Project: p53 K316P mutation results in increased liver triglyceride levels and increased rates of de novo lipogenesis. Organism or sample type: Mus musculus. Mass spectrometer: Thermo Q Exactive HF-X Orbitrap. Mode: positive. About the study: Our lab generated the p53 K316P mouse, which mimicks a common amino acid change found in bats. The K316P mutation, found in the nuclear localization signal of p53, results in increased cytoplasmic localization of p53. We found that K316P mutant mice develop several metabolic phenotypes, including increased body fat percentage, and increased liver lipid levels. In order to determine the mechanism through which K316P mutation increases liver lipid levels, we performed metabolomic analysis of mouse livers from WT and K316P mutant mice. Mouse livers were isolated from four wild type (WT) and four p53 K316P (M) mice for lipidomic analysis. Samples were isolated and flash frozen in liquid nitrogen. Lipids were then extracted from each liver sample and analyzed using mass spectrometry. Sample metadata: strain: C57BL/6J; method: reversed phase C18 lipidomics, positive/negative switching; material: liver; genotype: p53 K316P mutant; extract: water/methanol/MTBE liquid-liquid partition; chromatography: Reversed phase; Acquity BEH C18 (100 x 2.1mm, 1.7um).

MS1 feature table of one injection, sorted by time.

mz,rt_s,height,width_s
986.8148,808,5.9e6,8
1523.9877,808,3.3e6,11
1826.4489,808,2.9e6,5
974.8165,808,2.8e6,11
726.6611,808,1.7e6,18
965.7007,809,2.4e7,8
804.7070,809,8.5e6,14
778.6922,809,6.2e6,12
999.7423,809,4.3e6,15
886.7482,809,4.3e6,9
752.6761,809,3.2e6,15
335.2581,809,2.2e6,15
293.2261,809,2.1e6,8
645.4879,810,2.6e7,8
892.7955,810,2.4e7,8
1399.9652,810,1.6e7,9
619.5297,810,1.3e7,7
866.7804,810,8.5e6,5
1416.9913,810,6.6e6,8
593.5142,810,6.3e6,11
594.5187,810,3.9e6,8
947.8431,810,3.5e6,5
621.5451,810,3.0e6,7
835.6764,810,1.9e6,7
1443.0079,812,3.1e7,9
830.7233,812,2.7e7,9
953.7572,812,1.8e7,15
1447.9619,812,1.8e7,9
973.7263,812,1.5e7,5
863.6930,812,1.3e7,7
695.5028,812,1.0e7,5
1158.9060,812,7.8e6,7
673.5194,812,7.1e6,8
989.6996,812,6.5e6,5
1496.9556,812,5.5e6,12
991.7130,812,5.2e6,8
680.6919,812,4.9e6,5
533.4569,812,4.5e6,9
732.7233,812,3.6e6,5
1421.9460,812,3.4e6,7
